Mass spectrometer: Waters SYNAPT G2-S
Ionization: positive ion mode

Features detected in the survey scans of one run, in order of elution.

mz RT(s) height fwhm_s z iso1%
539.149 1408 5.3e2 7 - -
362.363 1410 5.5e2 16 - -
1025.269 1410 4.1e2 5 - -
1130.271 1412 5.0e2 7 - -
1194.062 1412 4.5e2 13 - -
605.046 1413 4.2e2 8 - -
877.241 1413 6.9e2 16 - -
1099.304 1413 6.5e2 7 - -
236.990 1413 4.2e2 16 - -
985.249 1413 4.0e2 13 - -
763.206 1413 3.9e2 7 - -
1132.297 1414 4.3e2 10 - -
733.978 1414 3.8e2 9 - -
149.023 1416 6.7e2 27 - -
521.971 1416 6.0e2 19 - -
468.969 1416 4.7e2 7 - -
878.232 1416 3.8e2 10 - -
519.973 1417 6.9e2 29 - -
503.043 1417 4.2e2 7 - -
607.046 1417 4.0e2 20 - -
763.198 1417 4.5e2 7 - -
715.048 1417 3.6e2 9 - -
801.219 1418 6.2e2 2 - -
503.036 1418 5.1e2 5 - -
237.054 1418 4.9e2 13 - -
253.028 1419 4.2e2 21 - -
539.150 1419 6.3e2 4 - -
605.049 1421 4.1e2 7 1 49
252.031 1421 3.9e2 22 - -
442.051 1421 4.5e2 8 - -
516.528 1421 4.0e2 5 - -
464.977 1422 4.7e2 9 - -
802.226 1422 4.0e2 25 - -
1098.310 1424 4.4e2 2 - -
909.227 1424 6.4e2 8 - -
1129.303 1424 5.9e2 8 - -
258.273 1424 4.6e2 14 - -
983.242 1424 5.0e2 6 - -
263.100 1424 3.6e2 12 - -
1128.278 1428 8.3e2 8 - -
450.036 1428 4.6e2 3 - -
1169.319 1429 8.6e2 21 - -
951.267 1429 8.0e2 2 - -
1026.273 1429 4.1e2 2 1 39
1058.274 1429 6.3e2 7 - -
141.034 1429 4.9e2 11 - -
710.191 1430 5.0e2 4 - -
442.046 1432 3.8e2 6 - -
115.019 1432 5.0e2 12 - -
713.049 1432 3.9e2 12 - -
836.219 1433 8.9e2 41 - -
1099.293 1433 7.6e2 15 - -
751.214 1434 4.9e2 3 - -
362.360 1436 4.2e2 25 - -
340.040 1436 3.9e2 15 - -
1172.313 1436 6.9e2 9 - -
466.973 1437 4.7e2 13 - -
336.092 1437 6.0e2 10 - -
800.237 1437 4.8e2 13 - -
1025.290 1437 3.9e2 11 - -
625.977 1440 4.4e2 10 - -
444.047 1440 8.0e2 27 - -
1059.268 1440 3.7e2 23 - -
237.053 1440 5.0e2 18 - -
442.050 1441 4.3e2 12 - -
984.259 1442 5.8e2 11 - -
258.275 1442 5.6e2 8 - -
1173.312 1442 5.4e2 16 - -
1100.297 1442 4.0e2 11 - -
1098.305 1443 5.2e2 6 - -
801.228 1444 6.6e2 11 - -
1128.276 1444 6.1e2 4 - -
877.255 1446 4.2e2 4 - -
1058.286 1446 3.8e2 5 - -
910.236 1447 7.7e2 3 - -
877.244 1447 8.0e2 2 - -
802.228 1447 4.4e2 7 - -
237.051 1447 3.7e2 1 - -
252.032 1449 4.4e2 23 - -
733.978 1450 3.7e2 11 - -
1056.258 1450 6.6e2 8 - -
876.232 1450 5.6e2 4 - -
762.200 1451 8.5e2 11 - -
627.978 1451 4.0e2 5 - -
258.272 1451 3.8e2 7 - -
1095.310 1451 8.5e2 6 - -
689.181 1451 4.1e2 7 - -
495.052 1451 3.6e2 13 - -
237.055 1452 4.8e2 10 - -
836.209 1454 5.7e2 6 - -
688.190 1456 6.0e2 7 - -
951.254 1456 5.7e2 6 1 57
466.971 1456 4.7e2 7 - -
1025.265 1456 4.8e2 2 - -
285.328 1456 3.8e2 14 - -
519.970 1457 5.2e2 3 - -
801.230 1457 7.5e2 10 - -
281.045 1457 5.1e2 3 - -
751.215 1457 4.4e2 26 - -
230.243 1461 5.5e2 17 - -
236.990 1461 5.3e2 14 - -
1026.277 1461 4.2e2 5 - -
161.040 1461 3.9e2 5 - -
252.031 1463 4.7e2 7 - -
837.219 1463 4.7e2 7 - -
161.041 1463 4.1e2 28 - -
362.361 1463 4.1e2 12 - -
503.039 1463 6.1e2 2 - -
1171.325 1464 8.7e2 5 - -
800.237 1464 4.5e2 5 - -
523.968 1464 4.4e2 28 - -
911.227 1464 4.2e2 10 - -
1059.264 1464 3.8e2 9 - -
253.027 1466 5.2e2 20 - -
230.102 1466 4.5e2 7 - -
985.255 1466 4.8e2 4 - -
1024.265 1469 4.1e2 5 - -
800.234 1471 5.6e2 4 - -
1025.271 1471 6.3e2 16 - -
503.095 1471 3.8e2 6 - -
1173.312 1474 5.9e2 8 - -
346.168 1477 5.2e2 4 - -
614.173 1477 4.5e2 10 - -
215.251 1477 4.2e2 11 - -
877.252 1477 6.4e2 3 - -
463.094 1477 4.4e2 5 - -
219.082 1477 3.7e2 7 - -
550.616 1477 7.3e2 14 - -
910.235 1477 6.4e2 41 1 55
442.049 1477 5.1e2 13 - -
538.156 1478 8.6e2 6 - -
444.047 1478 6.5e2 5 - -
362.362 1478 4.1e2 8 - -
237.056 1478 5.2e2 5 - -
519.128 1478 4.3e2 6 - -
1024.300 1478 3.6e2 3 - -
952.256 1478 4.3e2 6 1 52
1026.284 1479 4.2e2 6 - -
951.268 1480 6.3e2 4 - -
1099.302 1481 4.2e2 6 - -
614.159 1481 3.7e2 5 - -
161.041 1482 5.2e2 6 - -
710.188 1482 4.1e2 38 - -
983.265 1484 6.9e2 10 - -
689.184 1484 3.8e2 13 - -
487.500 1484 4.0e2 8 - -
836.208 1487 3.6e2 4 - -
539.146 1488 4.3e2 6 - -
464.976 1488 4.8e2 6 - -
1133.295 1488 3.6e2 5 - -
1099.309 1491 4.6e2 4 - -
1171.329 1491 7.0e2 4 - -
735.977 1491 4.5e2 2 - -
149.025 1494 4.9e2 5 - -
688.191 1494 8.2e2 5 - -
877.236 1494 5.8e2 4 - -
497.054 1494 4.3e2 4 - -
1098.304 1495 8.2e2 7 - -
762.206 1495 8.1e2 4 - -
1172.301 1495 4.7e2 8 - -
